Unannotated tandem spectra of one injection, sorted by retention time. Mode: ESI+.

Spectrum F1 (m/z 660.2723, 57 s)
strong (>30%): 246.1331
medium (5-30%): 97.0273 200.1255 210.1093 218.1370 228.1224 247.1344 264.1433 339.1554 378.1767

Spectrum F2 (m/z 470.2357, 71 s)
strong (>30%): 97.0283 112.0502 152.0564 171.0771 187.1040
medium (5-30%): 197.1028 244.1300 318.1185 455.2397 470.2375

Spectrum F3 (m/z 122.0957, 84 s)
strong (>30%): 77.0382 79.0546 103.0536 105.0704 106.0729
medium (5-30%): 80.0525 95.0488 105.0453
weak (<5%): 98.9910 104.0512

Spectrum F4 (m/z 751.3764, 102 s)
strong (>30%): 301.1836 751.3760
medium (5-30%): 127.0454 226.1144 380.1573 509.2373 527.5641 559.7713 733.3871 749.1981

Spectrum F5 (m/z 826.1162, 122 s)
strong (>30%): 188.0697 622.0272
medium (5-30%): 189.0731 205.0955 623.0376 624.0229
weak (<5%): 136.0628 519.0391 546.6954 558.0394

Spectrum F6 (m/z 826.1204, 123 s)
strong (>30%): 188.0704 622.0287
medium (5-30%): 189.0789 205.0960 623.0287
weak (<5%): 280.1214 384.9090 465.1239 509.7314 570.0886

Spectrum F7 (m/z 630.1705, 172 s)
strong (>30%): 303.0872 331.1013
medium (5-30%): 129.0533 177.0540 219.1478 304.0919 476.1147 477.1183 483.1097 521.0925

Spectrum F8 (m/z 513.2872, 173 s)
strong (>30%): 245.1136
medium (5-30%): 120.0796 167.1220 171.1478 246.1179 342.1826 358.2139 455.2645 456.2696 472.2924

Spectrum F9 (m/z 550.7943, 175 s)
strong (>30%): 136.0753 230.1120 240.1754 337.2240 365.2165
medium (5-30%): 86.0977 213.0956 235.1445 254.1454 264.1396

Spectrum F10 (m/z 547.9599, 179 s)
strong (>30%): 120.0804 217.1329 295.1413
medium (5-30%): 129.1007 143.1206 227.1000 267.1535 465.2320 467.2570 471.2298

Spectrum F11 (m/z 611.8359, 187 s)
strong (>30%): 245.1127
medium (5-30%): 136.0755 139.0888 175.1200 258.0701 318.2066 416.2436 426.2638 466.8241 533.8750

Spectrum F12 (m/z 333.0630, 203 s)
strong (>30%): 333.0599
medium (5-30%): 130.0658 142.1211 153.9174 164.0683 197.0806 230.0984 234.9695 241.0743 272.8533

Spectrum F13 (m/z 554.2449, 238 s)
strong (>30%): 554.2482
medium (5-30%): 518.2204 536.2360 537.2419
weak (<5%): 287.8960 338.9727 407.2773 436.1447 500.0082 500.2200

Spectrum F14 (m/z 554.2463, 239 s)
strong (>30%): 554.2484
medium (5-30%): 536.2398 537.2465
weak (<5%): 396.1322 405.7054 453.2736 500.2090 518.2340 538.2339 539.2230

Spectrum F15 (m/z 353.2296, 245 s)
strong (>30%): 353.2324
medium (5-30%): 84.0819 90.9775 159.1205 196.9875 197.1317 205.0413 231.0889 247.0852 335.1871

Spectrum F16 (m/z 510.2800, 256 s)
strong (>30%): 510.2794
medium (5-30%): 378.1797 475.2602 506.2785
weak (<5%): 131.9902 140.0309 227.1505 442.9500 461.5056 474.2654

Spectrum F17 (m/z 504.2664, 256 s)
strong (>30%): 504.2662
medium (5-30%): 209.1035 237.8958 355.0110 486.2493 487.2594
weak (<5%): 253.1364 371.3425 488.3029 491.7244

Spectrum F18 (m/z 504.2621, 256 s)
strong (>30%): 504.2604
medium (5-30%): 164.9306 240.8637 288.2032 312.1452 388.8769 398.0814 413.9658 428.2430 468.2464

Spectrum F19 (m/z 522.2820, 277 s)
strong (>30%): 148.0042 486.2650
medium (5-30%): 149.9977 158.0817 166.0134 262.1128 272.1349 315.1374 339.2656 446.3470

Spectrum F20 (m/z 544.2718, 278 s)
strong (>30%): 544.2726
medium (5-30%): 195.0829 199.0956 222.9377 226.9025 232.9205 235.0292 296.1734 354.8085 541.2772

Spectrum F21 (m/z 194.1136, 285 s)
strong (>30%): 107.0486 135.0436
medium (5-30%): 82.9318 95.0851 105.0687 110.0675 136.0515 139.0080 149.0431 179.0814

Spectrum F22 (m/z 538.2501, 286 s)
strong (>30%): 520.2446 538.2488
medium (5-30%): 216.8652 253.0836 257.1606 340.9896 369.0783 390.8376 503.2423 521.2496

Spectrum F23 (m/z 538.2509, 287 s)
strong (>30%): 538.2500
medium (5-30%): 99.9828 148.0067 256.8626 266.9125 350.9359 502.2312 503.2350 520.2441 521.2349

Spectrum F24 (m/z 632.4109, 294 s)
strong (>30%): 355.2632
medium (5-30%): 337.2543 356.2663 373.2741 374.2780 431.2762 447.2417 465.2514 466.2538 483.2623

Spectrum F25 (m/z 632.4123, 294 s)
strong (>30%): 355.2621 431.2763 465.2516
medium (5-30%): 337.2526 356.2677 373.2731 374.2758 447.2405 466.2582 483.2633

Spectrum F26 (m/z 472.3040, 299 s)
strong (>30%): 431.2722 472.3066
medium (5-30%): 128.9576 315.2968 337.6766 355.2697 432.2980 433.2774 434.2319 454.2938

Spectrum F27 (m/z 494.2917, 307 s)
strong (>30%): 494.2853
medium (5-30%): 84.0800 146.0346 153.0585 220.9298 290.8722 319.8862 447.2441 453.2822 474.2545

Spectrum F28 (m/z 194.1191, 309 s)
strong (>30%): 107.0491 135.0447
medium (5-30%): 96.0100 102.9530 108.0534 108.9602 113.9398 123.9643 130.0110 182.0551

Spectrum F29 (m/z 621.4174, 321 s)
strong (>30%): 455.9792 477.9890 540.0049 558.0156 621.4217
medium (5-30%): 128.9566 331.9592 413.9807 456.9833 457.9877

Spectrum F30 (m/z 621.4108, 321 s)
strong (>30%): 477.9794 540.0046 558.0203
medium (5-30%): 268.9938 331.9514 413.9887 415.9877 455.9878 541.0068 621.4175

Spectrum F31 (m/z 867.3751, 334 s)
strong (>30%): 453.1644 454.1694
medium (5-30%): 83.0593 106.9635 136.0807 163.0885 193.0440 348.8916 455.1770 606.3130

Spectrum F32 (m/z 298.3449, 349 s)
strong (>30%): 186.2198 298.3439
medium (5-30%): 121.1001 164.9313 171.0300 198.2213 214.9152 227.8387 238.1040 249.0741

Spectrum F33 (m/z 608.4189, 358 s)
strong (>30%): 357.2778 358.2817 449.2570
medium (5-30%): 135.1178 195.1374 321.2583 359.2833 431.2472 450.2582 467.2688

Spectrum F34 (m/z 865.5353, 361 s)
strong (>30%): 437.2611 473.2410
medium (5-30%): 80.9457 82.9442 391.1497 406.2207 438.2742 474.2362 475.2379 631.1454

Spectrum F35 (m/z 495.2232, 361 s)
strong (>30%): 437.2625
medium (5-30%): 138.0542 176.9737 257.0647 275.8951 349.2023 357.2749 422.2357 435.2354 438.2680

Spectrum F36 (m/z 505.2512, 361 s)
strong (>30%): 437.2614 467.2677
medium (5-30%): 128.9538 250.9700 296.0961 357.2803 413.2339 438.2725 449.2497 485.2441

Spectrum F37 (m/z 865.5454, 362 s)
strong (>30%): 473.2390
medium (5-30%): 80.9481 224.9519 243.0621 261.1188 437.2639 438.2829 474.2447 475.2329 602.7123

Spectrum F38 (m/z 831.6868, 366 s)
strong (>30%): 184.0734
medium (5-30%): 96.0192 145.0436 200.1382 200.9514 226.9515 327.1313 437.2637 520.8547 592.6960

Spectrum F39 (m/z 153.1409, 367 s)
strong (>30%): 153.1390
medium (5-30%): 93.0308 98.0910 111.0920 119.0390 125.1075 127.0870
weak (<5%): 94.8987

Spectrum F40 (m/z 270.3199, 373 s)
strong (>30%): 186.2202
medium (5-30%): 81.0691 98.9836 163.9349 184.2047 186.1179 230.1414 268.1559

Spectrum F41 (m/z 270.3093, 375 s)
strong (>30%): 186.2228
medium (5-30%): 83.0487 86.0927 178.9377 183.1509 191.0801 246.0699

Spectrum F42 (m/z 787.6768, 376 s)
strong (>30%): 184.0733
medium (5-30%): 185.0718 605.5475 787.6705
weak (<5%): 185.1177 284.0536 362.8755 494.9309 583.2836 590.0598

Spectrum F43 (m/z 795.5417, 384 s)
strong (>30%): 795.5425
medium (5-30%): 158.9668 184.0734 200.9493 261.1545 326.8951 333.1037 460.3415 612.4100 612.5620

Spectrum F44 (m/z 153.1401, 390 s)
strong (>30%): 153.1392
medium (5-30%): 96.0798 98.0875 111.0917 125.1057
weak (<5%): 88.0033 107.0573

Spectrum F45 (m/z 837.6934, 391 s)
strong (>30%): 184.0750 226.9523 654.6147 655.6178 656.5958 778.6104 779.6152 780.5891 781.5944 837.6851

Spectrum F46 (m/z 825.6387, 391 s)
strong (>30%): 184.0733
medium (5-30%): 238.9413 264.2699 642.5756 643.5807 766.5731 767.5700 822.5354 825.6505
weak (<5%): 644.5940

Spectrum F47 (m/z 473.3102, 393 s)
strong (>30%): 473.3102
medium (5-30%): 90.9769 140.0682 157.1007 200.9566 242.0532 325.1078 371.2154 390.0200 415.3084

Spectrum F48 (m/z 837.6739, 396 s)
strong (>30%): 184.0732 655.6224 656.5996 778.6085 780.5839 837.6787
medium (5-30%): 86.0955 654.6136 657.5867 781.5952

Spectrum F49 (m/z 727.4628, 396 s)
strong (>30%): 542.4954 727.4606
medium (5-30%): 158.9635 164.0034 184.0754 226.9513 437.1862 543.5089 558.4964 667.3074

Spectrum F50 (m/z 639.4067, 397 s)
strong (>30%): 639.4055
medium (5-30%): 168.0628 184.8883 243.8541 264.2759 319.1465 331.0634 595.2809 636.3995 637.3862

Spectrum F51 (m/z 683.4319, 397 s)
strong (>30%): 683.4377
medium (5-30%): 90.9765 120.9855 200.9510 227.8797 252.2748 265.2712 284.8237 461.2331 679.4470

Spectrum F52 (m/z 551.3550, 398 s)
strong (>30%): 264.2682 551.3558
medium (5-30%): 250.2543 252.2673 265.2701 278.2780 279.1987 282.2816
weak (<5%): 90.0588 91.0575

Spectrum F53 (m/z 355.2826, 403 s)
strong (>30%): 355.2817
medium (5-30%): 77.0059 86.0946 90.9789 147.0842 184.0629 184.8893 209.1551 210.8757 335.0978

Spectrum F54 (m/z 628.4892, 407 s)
strong (>30%): 560.5012 561.5003
medium (5-30%): 90.9754 123.0773 158.9658 282.2823 352.9086 490.3357 515.1581 562.5132

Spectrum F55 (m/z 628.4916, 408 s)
strong (>30%): 560.4990 561.5060
medium (5-30%): 200.9496 562.5116
weak (<5%): 90.9765 238.9339 264.2641 561.4088 562.9896 626.6484

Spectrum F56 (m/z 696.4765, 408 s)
strong (>30%): 560.4993
medium (5-30%): 184.0728 226.9550 561.5064 562.5132 694.6282
weak (<5%): 158.9638 216.9227 218.9235 556.5162

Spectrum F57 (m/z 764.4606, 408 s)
strong (>30%): 184.0732
medium (5-30%): 90.9769 124.9995 158.9631 226.9520 560.5057
weak (<5%): 201.1215 309.2713 561.5134 628.5396

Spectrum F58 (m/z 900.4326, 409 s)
strong (>30%): 226.9498 560.5050
medium (5-30%): 90.9781 158.9646 336.9402 362.9229 561.4977 776.6022 778.6071 897.7242

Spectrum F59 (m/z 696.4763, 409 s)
strong (>30%): 560.4988 561.5042
medium (5-30%): 562.5074 694.6261
weak (<5%): 216.9234 226.9469 325.2168 393.2451 692.4342 693.4742

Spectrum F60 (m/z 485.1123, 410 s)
strong (>30%): 485.1072
medium (5-30%): 184.8967 200.2011 213.1136 307.1901 374.2920 387.1802 419.2546 421.1715 438.2690

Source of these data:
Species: Sutterella wadsworthensis
MS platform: maXis
Sample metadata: time: 72 h anaerobic incubation; method: polar C18 reverse phase, positive ESI, maXis Q-ToF; material: bacterial culture; extract: methanol; medium: fecal culture medium with bile salts; strain: Sutterella wadsworthensis HGA0223
Dataset: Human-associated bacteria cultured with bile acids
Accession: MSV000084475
